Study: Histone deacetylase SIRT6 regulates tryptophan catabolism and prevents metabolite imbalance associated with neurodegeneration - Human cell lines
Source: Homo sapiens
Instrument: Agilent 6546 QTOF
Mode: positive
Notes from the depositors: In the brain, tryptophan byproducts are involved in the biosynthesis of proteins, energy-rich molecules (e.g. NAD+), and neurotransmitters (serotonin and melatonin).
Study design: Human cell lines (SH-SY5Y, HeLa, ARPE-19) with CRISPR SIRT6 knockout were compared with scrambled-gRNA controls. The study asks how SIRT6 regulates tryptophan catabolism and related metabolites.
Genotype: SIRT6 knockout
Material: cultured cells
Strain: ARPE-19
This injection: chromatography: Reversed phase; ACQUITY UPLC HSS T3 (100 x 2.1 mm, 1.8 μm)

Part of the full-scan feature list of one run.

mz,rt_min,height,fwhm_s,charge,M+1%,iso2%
950.289,6.82,4.7e4,5,-,-,-
715.354,6.82,4.7e4,8,-,-,-
712.931,6.82,4.5e4,5,-,-,-
612.821,6.82,4.5e4,5,-,-,-
836.907,6.82,4.5e4,5,3,110,-
717.779,6.82,4.4e4,5,-,-,-
834.245,6.82,4.3e4,5,3,132,-
782.791,6.82,4.0e4,5,-,-,-
789.777,6.82,4.0e4,5,-,-,-
717.637,6.82,3.9e4,9,-,-,-
717.493,6.82,3.7e4,5,-,-,-
715.498,6.82,3.7e4,5,-,-,-
950.691,6.82,3.6e4,8,-,-,-
912.253,6.82,3.6e4,9,-,-,-
791.741,6.82,3.6e4,5,-,-,-
715.212,6.82,3.2e4,5,-,-,-
717.923,6.82,3.2e4,5,-,-,-
715.641,6.82,3.1e4,5,-,-,-
718.067,6.82,2.8e4,5,-,-,-
839.079,6.82,2.4e4,5,-,-,-
794.244,6.84,1.4e5,6,3,119,-
794.746,6.84,1.3e5,6,-,-,-
700.224,6.84,8.5e4,6,-,-,-
953.292,6.84,8.0e4,6,-,-,-
680.781,6.84,7.2e4,5,-,-,-
681.498,6.84,7.1e4,6,-,-,-
700.367,6.84,5.6e4,6,-,-,-
816.425,6.84,4.9e4,5,3,123,-
344.181,6.84,4.4e4,6,-,-,-
816.927,6.84,4.3e4,5,-,-,-
102.091,6.84,4.0e4,8,-,-,-
612.572,6.84,3.7e4,5,-,-,-
681.211,6.86,1.6e5,6,-,-,-
680.925,6.86,1.3e5,6,-,-,-
681.354,6.86,1.1e5,6,-,-,-
593.435,6.86,1.1e5,6,-,-,-
952.890,6.86,1.1e5,6,-,-,-
953.091,6.86,1.0e5,5,-,-,-
646.626,6.86,9.8e4,5,-,-,-
754.229,6.86,8.9e4,6,-,-,-
646.770,6.86,8.4e4,6,-,-,-
952.687,6.86,8.3e4,5,-,-,-
646.483,6.86,7.8e4,5,-,-,-
754.063,6.86,7.7e4,5,3,105,-
794.076,6.86,7.1e4,6,-,-,-
953.492,6.86,6.5e4,5,-,-,-
527.164,6.86,6.3e4,5,-,-,-
527.276,6.86,5.6e4,6,-,-,-
527.052,6.86,5.3e4,5,-,-,-
735.090,6.86,5.1e4,5,-,-,-
841.416,6.86,5.1e4,5,-,-,-
841.583,6.86,4.6e4,5,-,-,-
857.603,6.86,4.4e4,5,-,-,-
857.436,6.86,4.4e4,5,-,-,-
859.892,6.86,4.3e4,6,-,-,-
860.035,6.86,3.6e4,6,-,-,-
860.178,6.86,3.0e4,6,-,-,-
859.747,6.86,2.8e4,8,-,-,-
859.603,6.86,2.1e4,9,-,-,-
863.317,6.88,7.7e4,11,-,-,-
792.577,6.88,6.9e4,9,3,77,-
679.496,6.88,6.9e4,10,-,-,-
679.639,6.88,6.8e4,6,-,-,-
792.744,6.88,6.4e4,6,-,-,-
863.173,6.88,5.5e4,11,-,-,-
793.079,6.88,3.8e4,5,-,-,-
950.891,6.88,3.4e4,9,-,-,-
863.029,6.88,3.4e4,14,-,-,-
951.093,6.88,3.2e4,5,-,-,-
720.222,6.88,2.8e4,10,-,-,-
594.560,6.88,2.5e4,8,-,-,-
720.365,6.88,2.2e4,8,-,-,-
729.232,6.90,6.7e4,5,-,-,-
729.376,6.90,6.1e4,6,-,-,-
850.603,6.90,5.5e4,6,3,77,-
917.246,6.90,4.6e4,6,-,-,-
729.518,6.90,4.2e4,5,-,-,-
830.253,6.90,3.6e4,6,1,81,-
840.090,6.90,3.2e4,11,3,80,-
711.790,6.90,3.2e4,5,-,-,-
907.615,6.90,2.2e4,8,-,-,-
720.080,6.90,2.0e4,10,-,-,-
594.106,6.92,1.6e5,6,-,-,-
827.258,6.92,1.4e5,6,3,84,-
709.222,6.92,1.3e5,6,-,-,-
709.365,6.92,1.3e5,6,-,-,-
992.107,6.92,1.2e5,6,-,-,-
593.705,6.92,1.2e5,5,-,-,-
549.177,6.92,1.1e5,5,-,-,-
742.129,6.92,1.1e5,5,2,48,-
594.307,6.92,1.1e5,6,-,-,-
709.507,6.92,1.0e5,6,-,-,-
827.091,6.92,9.9e4,6,3,137,-
709.079,6.92,9.8e4,5,-,-,-
549.845,6.92,9.4e4,6,-,-,-
907.926,6.92,8.6e4,6,3,158,-
989.172,6.92,7.2e4,5,3,162,-
620.695,6.92,7.1e4,5,-,-,-
778.653,6.92,6.8e4,6,-,-,-
495.089,6.92,6.7e4,5,3,52,-
778.510,6.92,6.6e4,6,-,-,-
620.821,6.92,6.6e4,5,-,-,-
741.879,6.92,6.5e4,5,2,130,-
778.797,6.92,6.4e4,5,-,-,-
786.069,6.92,5.9e4,6,-,-,-
997.305,6.92,5.9e4,8,-,-,-
907.759,6.92,5.8e4,8,3,213,-
620.946,6.92,5.8e4,5,-,-,-
996.705,6.92,5.6e4,11,-,-,-
916.911,6.92,5.5e4,8,2,63,-
786.212,6.92,5.4e4,6,-,-,-
594.507,6.92,5.4e4,5,-,-,-
708.936,6.92,5.4e4,5,-,-,-
778.367,6.92,5.3e4,5,-,-,-
832.750,6.92,5.3e4,10,-,-,-
829.919,6.92,5.1e4,6,-,-,-
494.922,6.92,4.9e4,5,3,128,-
786.355,6.92,4.9e4,6,-,-,-
620.570,6.92,4.8e4,5,-,-,-
711.503,6.92,4.7e4,6,-,-,-
916.746,6.92,4.7e4,10,3,118,-
826.924,6.92,4.7e4,6,-,-,-
713.929,6.92,4.6e4,8,-,-,-
706.911,6.92,4.4e4,5,-,-,-
713.786,6.92,4.4e4,13,-,-,-
713.643,6.92,4.3e4,14,-,-,-
728.546,6.92,4.1e4,5,-,-,-
706.994,6.92,4.1e4,5,-,-,-
711.646,6.92,4.0e4,6,-,-,-
785.925,6.92,4.0e4,6,-,-,-
714.073,6.92,3.9e4,8,-,-,-
711.360,6.92,3.8e4,9,-,-,-
829.751,6.92,3.7e4,10,3,130,-
778.940,6.92,3.6e4,5,-,-,-
995.903,6.92,3.5e4,6,-,-,-
839.924,6.92,3.3e4,10,3,94,-
996.502,6.92,3.3e4,10,-,-,-
996.103,6.92,3.1e4,5,-,-,-
786.499,6.92,3.1e4,5,-,-,-
727.877,6.92,3.0e4,5,-,-,-
999.099,6.92,3.0e4,14,-,-,-
958.449,6.92,2.9e4,5,-,-,-
755.528,6.92,2.9e4,8,-,-,-
995.501,6.92,2.7e4,5,-,-,-
999.299,6.92,2.6e4,13,-,-,-
863.460,6.94,1.3e5,11,-,-,-
755.780,6.94,1.0e5,9,1,53,90
996.905,6.94,7.6e4,8,-,-,-
997.105,6.94,7.4e4,9,-,-,-
728.212,6.94,7.1e4,5,-,-,-
672.252,6.94,6.5e4,8,-,-,-
728.044,6.94,5.9e4,6,3,104,-
755.654,6.94,5.5e4,9,-,-,-
200.035,6.94,5.3e4,5,-,-,-
832.917,6.94,4.7e4,10,-,-,-
624.183,6.94,3.8e4,5,-,-,-
624.325,6.94,3.8e4,5,-,-,-
995.701,6.94,3.7e4,6,-,-,-
873.854,6.94,3.2e4,5,-,-,-
909.043,6.94,3.1e4,10,-,-,-
714.218,6.94,3.0e4,9,-,-,-
907.471,6.94,2.4e4,6,-,-,-
908.903,6.94,2.3e4,15,-,-,-
714.362,6.94,2.2e4,8,-,-,-
755.906,6.96,1.4e5,8,2,99,-
672.140,6.96,6.8e4,6,3,82,-
836.922,6.96,6.7e4,6,-,-,-
909.474,6.96,5.8e4,10,-,-,-
717.648,6.96,5.4e4,5,-,-,-
836.755,6.96,5.2e4,6,3,129,-
717.505,6.96,5.1e4,6,-,-,-
909.331,6.96,5.1e4,10,-,-,-
909.617,6.96,5.0e4,9,-,-,-
837.256,6.96,4.8e4,6,-,-,-
672.028,6.96,4.5e4,8,3,162,-
909.187,6.96,4.4e4,10,-,-,-
717.793,6.96,3.9e4,5,-,-,-
672.585,6.96,3.9e4,5,-,-,-
833.085,6.96,3.2e4,13,-,-,-
833.253,6.96,2.5e4,8,-,-,-
286.176,6.96,1.9e4,5,-,-,-
757.657,6.99,1.2e5,9,2,64,-
265.176,6.99,1.1e5,5,-,-,-
758.033,6.99,9.8e4,6,1,21,-
757.907,6.99,9.8e4,8,-,-,-
757.527,6.99,6.3e4,8,1,49,-
868.602,6.99,6.1e4,10,-,-,-
909.760,6.99,5.2e4,8,-,-,-
872.320,6.99,4.9e4,10,-,-,-
883.598,6.99,4.4e4,9,3,84,-
758.407,6.99,4.4e4,5,-,-,-
835.427,6.99,3.9e4,9,2,66,-
909.903,6.99,3.9e4,9,-,-,-
871.891,6.99,3.6e4,13,-,-,-
716.226,6.99,3.3e4,10,-,-,-
835.595,6.99,3.2e4,10,3,80,-
910.046,6.99,3.2e4,8,-,-,-
757.370,6.99,3.2e4,6,-,-,-
716.370,6.99,3.2e4,9,-,-,-
716.080,6.99,3.1e4,9,-,-,-
969.194,6.99,2.8e4,6,-,-,-
757.944,6.99,2.8e4,6,-,-,-
883.432,6.99,2.6e4,6,3,144,-
716.513,6.99,2.6e4,8,-,-,-
848.295,6.99,2.6e4,6,-,-,-
848.170,6.99,2.5e4,6,-,-,-
969.337,6.99,2.0e4,5,-,-,-
758.772,7.01,1.5e5,6,1,19,-
948.212,7.01,1.1e5,5,2,110,-
868.745,7.01,7.6e4,9,-,-,-
758.571,7.01,7.0e4,5,1,73,-
947.962,7.01,5.1e4,5,-,-,-
872.463,7.01,5.1e4,9,-,-,-
757.406,7.01,4.6e4,8,-,-,-
872.177,7.01,4.0e4,10,-,-,-
872.034,7.01,4.0e4,10,-,-,-
876.180,7.01,4.0e4,11,-,-,-
288.191,7.01,2.9e4,5,-,-,-
835.763,7.01,2.8e4,6,-,-,-
715.935,7.01,2.7e4,8,-,-,-
844.597,7.01,1.9e4,9,-,-,-
912.467,7.01,1.9e4,6,-,-,-
759.662,7.01,1.8e4,5,-,-,-
868.887,7.03,1.3e5,9,-,-,-
948.462,7.03,1.2e5,5,-,-,-
913.043,7.03,1.2e5,9,-,-,-
759.371,7.03,1.0e5,5,-,-,-
912.900,7.03,8.8e4,10,-,-,-
158.154,7.03,8.5e4,5,-,-,-
948.962,7.03,6.7e4,6,-,-,-
876.323,7.03,4.5e4,10,1,53,-
876.466,7.03,3.6e4,11,-,-,-
912.611,7.03,3.5e4,10,-,-,-
876.037,7.03,3.4e4,13,1,55,-
876.608,7.03,3.3e4,11,-,-,-
985.531,7.03,3.0e4,5,3,104,-
876.751,7.03,3.0e4,14,-,-,-
844.885,7.03,2.9e4,5,-,-,-
760.528,7.03,2.9e4,8,-,-,-
848.040,7.03,2.6e4,5,-,-,-
844.742,7.03,2.4e4,6,-,-,-
847.924,7.03,1.8e4,5,2,143,-
913.903,7.05,1.6e5,9,-,-,-
914.046,7.05,1.2e5,10,-,-,-
295.128,7.05,1.0e5,5,-,-,-
293.149,7.05,9.4e4,5,-,-,-
327.201,7.05,7.6e4,5,-,-,-
799.415,7.05,7.3e4,9,-,-,-
365.157,7.05,6.3e4,5,-,-,-
799.541,7.05,6.2e4,9,-,-,-
799.289,7.05,6.0e4,10,2,82,-
760.654,7.05,5.6e4,8,-,-,-
175.034,7.05,5.5e4,8,-,-,-
799.164,7.05,4.8e4,8,2,123,-
872.607,7.05,4.3e4,15,-,-,-
985.698,7.05,3.8e4,5,2,80,-
845.174,7.05,3.8e4,6,-,-,-
799.916,7.05,3.4e4,8,-,-,-
845.315,7.05,3.2e4,6,-,-,-
875.892,7.05,3.2e4,15,1,65,-
986.034,7.05,3.2e4,6,-,-,-
799.039,7.05,3.1e4,9,-,-,-
845.029,7.05,3.0e4,8,-,-,-
798.912,7.05,2.5e4,9,-,-,-
845.455,7.05,2.4e4,6,-,-,-
986.364,7.05,2.3e4,5,-,-,-
949.449,7.05,2.3e4,8,-,-,-
845.599,7.05,2.2e4,5,-,-,-
760.403,7.05,2.1e4,6,-,-,-
690.976,7.05,2.0e4,6,-,-,-
916.475,7.05,1.8e4,11,-,-,-
760.905,7.07,1.6e5,8,-,-,-
760.780,7.07,8.7e4,9,-,-,-
934.033,7.07,5.0e4,6,3,150,-
875.749,7.07,3.2e4,13,-,-,-
935.366,7.07,3.2e4,5,-,-,-
800.041,7.07,2.8e4,8,-,-,-
949.730,7.07,2.4e4,8,-,-,-
949.287,7.07,2.0e4,8,-,-,-
877.176,7.07,1.9e4,14,-,-,-
538.780,7.09,1.3e5,6,2,34,-
538.530,7.09,1.0e5,6,2,81,-
431.226,7.09,9.8e4,6,-,-,-
431.025,7.09,8.5e4,5,-,-,-
935.337,7.09,8.2e4,4,-,-,-
431.426,7.09,6.4e4,5,-,-,-
366.163,7.09,6.2e4,8,-,-,-
479.093,7.09,6.0e4,5,-,-,-
718.038,7.09,5.9e4,4,3,67,-
870.674,7.09,3.7e4,6,-,-,-
344.181,7.09,3.3e4,6,-,-,-
878.937,7.09,3.3e4,8,3,149,-
875.462,7.09,3.2e4,14,-,-,-
875.605,7.09,3.1e4,15,-,-,-
950.020,7.09,2.6e4,9,-,-,-
916.620,7.09,2.6e4,11,-,-,-
676.918,7.09,2.3e4,6,-,-,-
950.165,7.09,2.2e4,8,-,-,-
949.875,7.09,2.2e4,6,-,-,-
754.234,7.09,1.9e4,8,-,-,-
676.696,7.09,1.9e4,5,3,107,-
872.894,7.11,8.1e4,13,-,-,-
753.662,7.11,5.6e4,9,-,-,-
872.750,7.11,4.9e4,15,-,-,-
254.102,7.11,4.9e4,5,-,-,-
753.806,7.11,4.8e4,9,-,-,-
879.104,7.11,4.8e4,9,3,86,-
753.948,7.11,4.4e4,9,-,-,-
830.428,7.11,3.4e4,9,3,124,-
192.174,7.11,3.3e4,5,-,-,-
753.518,7.11,3.1e4,8,-,-,-
754.092,7.11,2.9e4,8,-,-,-
478.235,7.11,2.8e4,5,-,-,-
712.370,7.11,2.7e4,10,-,-,-
802.797,7.11,1.9e4,5,-,-,-
873.039,7.13,1.2e5,10,-,-,-
292.129,7.13,7.5e4,5,-,-,-
917.337,7.13,7.3e4,9,1,24,-
917.480,7.13,6.2e4,9,-,-,-
917.194,7.13,5.6e4,10,1,38,-
917.051,7.13,5.4e4,9,1,46,-
414.188,7.13,5.3e4,5,-,-,-
917.623,7.13,5.0e4,10,-,-,-
875.178,7.13,4.6e4,14,-,-,-
917.764,7.13,4.1e4,13,-,-,-
172.097,7.13,3.3e4,5,-,-,-
917.907,7.13,3.3e4,11,-,-,-
237.073,7.15,7.2e4,5,-,-,-
263.141,7.15,6.8e4,6,-,-,-
764.288,7.15,6.6e4,8,1,65,-
875.035,7.15,6.3e4,13,-,-,-
878.325,7.15,4.4e4,14,1,45,31
877.895,7.15,4.2e4,13,1,55,33
711.402,7.15,4.1e4,5,-,-,-
356.205,7.15,4.0e4,5,-,-,-
764.161,7.15,3.5e4,10,-,-,-
877.610,7.15,3.0e4,10,-,-,-
877.461,7.15,2.8e4,15,-,-,-
712.084,7.15,2.8e4,10,-,-,-
711.941,7.15,2.2e4,9,-,-,-
268.151,7.15,2.1e4,10,-,-,-
996.512,7.15,2.1e4,8,-,-,-
764.036,7.15,2.1e4,8,-,-,-
764.539,7.17,1.3e5,8,2,68,-
764.664,7.17,1.2e5,8,2,55,-
764.789,7.17,1.2e5,8,-,-,-
764.413,7.17,9.8e4,8,2,105,-
178.061,7.17,5.6e4,5,-,-,-
878.041,7.17,4.8e4,10,1,52,-
363.162,7.17,4.7e4,5,-,-,-
878.182,7.17,4.2e4,11,-,-,-
733.383,7.17,3.9e4,5,-,-,-
258.111,7.17,3.8e4,6,-,-,-
877.750,7.17,3.6e4,14,1,70,-
878.469,7.17,3.5e4,13,-,-,-
878.609,7.17,3.1e4,15,-,-,-
319.139,7.17,2.2e4,5,-,-,-
879.175,7.17,2.0e4,13,-,-,-
190.107,7.19,1.4e5,5,-,-,-
212.089,7.19,9.0e4,5,-,-,-
646.282,7.19,5.1e4,4,-,-,-
329.149,7.19,5.0e4,5,-,-,-
318.202,7.19,2.5e4,5,-,-,-
320.590,7.21,1.3e5,5,2,36,-
795.312,7.21,8.9e4,5,1,38,-
433.205,7.21,4.6e4,6,-,-,-
259.115,7.21,3.1e4,5,-,-,-
273.168,7.21,3.0e4,4,-,-,-
360.212,7.21,2.9e4,9,-,-,-
387.169,7.21,2.8e4,5,-,-,-
149.117,7.24,1.3e5,6,-,-,-
208.133,7.24,8.8e4,5,-,-,-
181.066,7.24,7.7e4,10,2,18,-
262.118,7.24,6.3e4,5,-,-,-
220.063,7.24,4.9e4,5,-,-,-
361.124,7.24,2.2e4,9,-,-,-
832.417,7.24,2.1e4,11,-,-,-
59.049,7.24,1.9e4,9,-,-,-
166.144,7.24,1.9e4,5,-,-,-
441.233,7.24,1.9e4,14,-,-,-
73.065,7.26,4.3e4,5,-,-,-
160.133,7.26,3.2e4,5,-,-,-
213.109,7.26,2.8e4,9,-,-,-
301.474,7.28,7.5e4,66,-,-,-
388.956,7.28,6.3e4,5,-,-,-
371.227,7.28,5.2e4,6,-,-,-
389.207,7.28,5.1e4,5,-,-,-
302.207,7.28,4.9e4,6,-,-,-
288.191,7.28,4.5e4,5,-,-,-
518.272,7.28,3.8e4,5,-,-,-
188.073,7.28,3.6e4,6,-,-,-
409.182,7.28,3.6e4,5,-,-,-
233.128,7.28,3.1e4,9,-,-,-
270.133,7.28,2.6e4,5,-,-,-
144.982,7.28,2.1e4,48,-,-,-
143.039,7.28,1.9e4,58,-,-,-
200.091,7.30,1.1e5,5,-,-,-
223.094,7.30,7.9e4,5,-,-,-
328.223,7.30,3.6e4,6,-,-,-
183.101,7.30,3.5e4,9,-,-,-
